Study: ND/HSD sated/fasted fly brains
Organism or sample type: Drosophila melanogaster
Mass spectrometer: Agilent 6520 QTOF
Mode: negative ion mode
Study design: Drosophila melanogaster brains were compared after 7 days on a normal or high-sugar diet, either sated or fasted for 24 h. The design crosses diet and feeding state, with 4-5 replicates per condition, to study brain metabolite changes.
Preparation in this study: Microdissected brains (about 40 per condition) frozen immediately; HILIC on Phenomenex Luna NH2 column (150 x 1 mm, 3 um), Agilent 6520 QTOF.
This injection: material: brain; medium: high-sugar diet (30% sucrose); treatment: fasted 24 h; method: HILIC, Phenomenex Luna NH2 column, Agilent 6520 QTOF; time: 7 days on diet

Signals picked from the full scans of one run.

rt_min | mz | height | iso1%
1.58 | 210.921 | 1.6e3 | -
1.58 | 486.453 | 1.3e3 | 31
1.58 | 488.429 | 7.8e2 | -
1.58 | 675.520 | 7.1e2 | -
1.59 | 610.556 | 1.8e3 | -
1.59 | 654.591 | 1.4e3 | -
1.59 | 677.534 | 1.3e3 | -
1.59 | 402.358 | 9.5e2 | -
1.59 | 958.971 | 8.8e2 | -
1.59 | 679.547 | 8.5e2 | -
1.59 | 562.523 | 8.2e2 | -
1.59 | 820.487 | 6.4e2 | -
1.61 | 193.053 | 1.3e3 | -
1.61 | 593.588 | 1.1e3 | -
1.61 | 743.241 | 8.7e2 | 40
1.61 | 679.627 | 7.6e2 | -
1.61 | 150.938 | 7.0e2 | -
1.63 | 529.461 | 1.8e3 | 33
1.63 | 567.516 | 1.6e3 | -
1.63 | 759.233 | 1.5e3 | 54
1.63 | 508.279 | 1.4e3 | -
1.63 | 568.505 | 1.3e3 | -
1.63 | 239.059 | 1.2e3 | -
1.63 | 757.234 | 1.0e3 | -
1.63 | 406.318 | 9.6e2 | -
1.63 | 567.349 | 6.4e2 | -
1.64 | 622.541 | 1.0e3 | -
1.64 | 581.523 | 9.4e2 | -
1.64 | 352.856 | 8.8e2 | -
1.64 | 382.253 | 8.6e2 | -
1.64 | 582.528 | 8.0e2 | -
1.64 | 594.520 | 7.1e2 | -
1.64 | 611.539 | 6.4e2 | -
1.66 | 235.181 | 1.1e3 | -
1.66 | 223.025 | 1.1e3 | -
1.66 | 443.245 | 1.0e3 | -
1.66 | 473.281 | 9.6e2 | -
1.66 | 212.075 | 8.9e2 | -
1.66 | 440.320 | 7.0e2 | -
1.68 | 360.193 | 1.8e3 | -
1.68 | 427.356 | 1.1e3 | -
1.68 | 597.335 | 1.0e3 | -
1.68 | 562.516 | 1.0e3 | -
1.68 | 594.509 | 1.0e3 | -
1.68 | 165.039 | 9.3e2 | -
1.68 | 730.406 | 7.1e2 | -
1.69 | 508.476 | 2.0e3 | -
1.69 | 549.534 | 1.3e3 | -
1.69 | 654.580 | 1.2e3 | -
1.69 | 507.488 | 1.2e3 | -
1.69 | 534.488 | 1.2e3 | -
1.69 | 577.563 | 1.2e3 | -
1.69 | 313.076 | 6.7e2 | -
1.69 | 736.395 | 6.4e2 | -
1.71 | 308.295 | 2.1e3 | -
1.71 | 391.259 | 1.6e3 | -
1.71 | 585.510 | 1.6e3 | 54
1.71 | 570.471 | 1.6e3 | -
1.71 | 150.934 | 1.6e3 | -
1.71 | 219.176 | 1.5e3 | -
1.71 | 613.540 | 1.4e3 | 58
1.71 | 396.347 | 1.3e3 | -
1.71 | 316.245 | 1.0e3 | -
1.71 | 638.310 | 1.0e3 | -
1.71 | 412.342 | 9.5e2 | -
1.71 | 350.307 | 9.1e2 | -
1.71 | 655.287 | 7.7e2 | -
1.71 | 412.278 | 7.5e2 | -
1.71 | 361.197 | 7.2e2 | -
1.71 | 687.304 | 6.5e2 | -
1.73 | 703.293 | 1.7e3 | -
1.73 | 543.464 | 1.5e3 | -
1.73 | 301.274 | 1.2e3 | -
1.73 | 588.487 | 9.9e2 | -
1.73 | 459.334 | 8.4e2 | -
1.73 | 249.023 | 8.4e2 | -
1.73 | 705.293 | 6.7e2 | -
1.74 | 332.230 | 1.7e3 | -
1.74 | 457.330 | 1.3e3 | -
1.74 | 388.283 | 1.2e3 | -
1.74 | 770.567 | 1.1e3 | -
1.74 | 428.341 | 1.0e3 | -
1.74 | 685.326 | 1.0e3 | 47
1.74 | 849.613 | 9.1e2 | -
1.74 | 392.256 | 8.7e2 | -
1.74 | 487.356 | 8.5e2 | -
1.74 | 214.146 | 7.3e2 | -
1.76 | 521.170 | 2.0e3 | 37
1.76 | 377.220 | 1.9e3 | -
1.76 | 830.602 | 1.6e3 | 67
1.76 | 759.361 | 1.2e3 | 51
1.76 | 446.203 | 9.4e2 | -
1.76 | 523.153 | 6.7e2 | -
1.78 | 463.165 | 1.8e3 | -
1.78 | 370.267 | 1.6e3 | -
1.78 | 804.577 | 1.5e3 | -
1.78 | 308.223 | 1.2e3 | -
1.78 | 802.563 | 1.2e3 | -
1.78 | 828.571 | 1.1e3 | 49
1.78 | 768.542 | 1.1e3 | -
1.78 | 435.355 | 1.1e3 | -
1.78 | 554.198 | 9.9e2 | -
1.78 | 806.575 | 9.4e2 | -
1.78 | 355.167 | 9.0e2 | -
1.78 | 704.465 | 8.8e2 | -
1.78 | 290.212 | 8.8e2 | -
1.78 | 373.284 | 7.4e2 | -
1.78 | 669.164 | 7.3e2 | -
1.78 | 471.329 | 6.7e2 | -
1.79 | 374.290 | 2.1e3 | -
1.79 | 699.489 | 1.9e3 | -
1.79 | 812.543 | 1.7e3 | 63
1.79 | 756.555 | 1.4e3 | -
1.79 | 585.221 | 1.2e3 | -
1.79 | 693.447 | 1.1e3 | -
1.79 | 672.466 | 8.7e2 | -
1.79 | 782.567 | 7.9e2 | -
1.79 | 669.450 | 7.0e2 | -
1.79 | 691.456 | 6.5e2 | -
1.81 | 554.325 | 2.1e3 | -
1.81 | 762.527 | 1.8e3 | 37
1.81 | 852.540 | 1.3e3 | 50
1.81 | 673.481 | 1.2e3 | -
1.81 | 721.476 | 1.2e3 | -
1.81 | 780.546 | 9.9e2 | -
1.81 | 435.252 | 7.3e2 | -
1.83 | 552.330 | 1.8e3 | -
1.83 | 556.322 | 1.4e3 | -
1.83 | 854.560 | 9.1e2 | 59
1.83 | 553.327 | 7.3e2 | -
1.84 | 681.311 | 1.6e3 | -
1.84 | 671.467 | 1.5e3 | -
1.84 | 728.342 | 1.3e3 | -
1.84 | 878.551 | 1.1e3 | -
1.84 | 824.541 | 9.4e2 | 54
1.84 | 720.476 | 7.1e2 | -
1.86 | 661.522 | 1.5e3 | -
1.86 | 686.480 | 1.3e3 | -
1.86 | 723.496 | 1.1e3 | -
1.86 | 724.506 | 1.0e3 | -
1.86 | 383.252 | 9.6e2 | -
1.86 | 235.178 | 7.9e2 | -
1.86 | 290.210 | 7.5e2 | -
1.86 | 597.341 | 6.9e2 | -
1.88 | 700.502 | 1.5e3 | -
1.88 | 703.299 | 1.2e3 | -
1.88 | 731.570 | 1.2e3 | -
1.88 | 193.055 | 1.1e3 | -
1.88 | 657.496 | 1.1e3 | -
1.88 | 654.312 | 9.8e2 | -
1.89 | 616.517 | 8.1e2 | -
1.91 | 232.922 | 1.9e3 | -
1.91 | 596.334 | 1.7e3 | -
1.91 | 702.539 | 1.5e3 | 54
1.93 | 416.302 | 9.8e2 | -
1.93 | 241.218 | 6.9e2 | -
1.93 | 177.040 | 6.7e2 | -
1.94 | 141.016 | 1.9e3 | -
1.96 | 702.546 | 1.7e3 | -
1.96 | 622.545 | 1.1e3 | -
1.96 | 192.903 | 9.0e2 | -
1.96 | 823.579 | 8.7e2 | -
1.98 | 366.339 | 1.6e3 | -
1.98 | 176.982 | 1.4e3 | -
1.98 | 156.946 | 1.3e3 | -
1.98 | 508.280 | 1.1e3 | -
1.98 | 743.239 | 9.1e2 | -
1.98 | 690.557 | 8.2e2 | -
1.98 | 361.256 | 8.0e2 | -
1.98 | 429.206 | 7.1e2 | -
1.98 | 534.492 | 6.6e2 | -
1.99 | 194.938 | 2.0e3 | -
1.99 | 715.415 | 1.4e3 | -
1.99 | 849.606 | 1.1e3 | -
1.99 | 249.023 | 9.2e2 | -
1.99 | 685.526 | 8.5e2 | -
1.99 | 321.214 | 7.9e2 | -
1.99 | 530.464 | 7.3e2 | -
1.99 | 880.570 | 6.8e2 | -
2.01 | 298.262 | 1.6e3 | -
2.01 | 382.251 | 1.2e3 | -
2.01 | 122.967 | 1.0e3 | -
2.01 | 576.496 | 9.2e2 | -
2.01 | 754.562 | 9.1e2 | -
2.01 | 94.981 | 8.0e2 | -
2.01 | 214.147 | 7.4e2 | -
2.01 | 399.246 | 6.5e2 | -
2.03 | 535.361 | 1.8e3 | 40
2.03 | 637.586 | 1.4e3 | 66
2.03 | 568.504 | 9.8e2 | -
2.03 | 750.391 | 8.7e2 | -
2.03 | 189.128 | 7.0e2 | -
2.03 | 215.142 | 6.4e2 | -
2.04 | 654.583 | 2.1e3 | -
2.04 | 538.516 | 1.8e3 | -
2.04 | 370.270 | 1.3e3 | -
2.04 | 614.538 | 1.2e3 | -
2.04 | 207.166 | 1.2e3 | -
2.04 | 830.601 | 1.1e3 | 63
2.04 | 782.561 | 8.8e2 | -
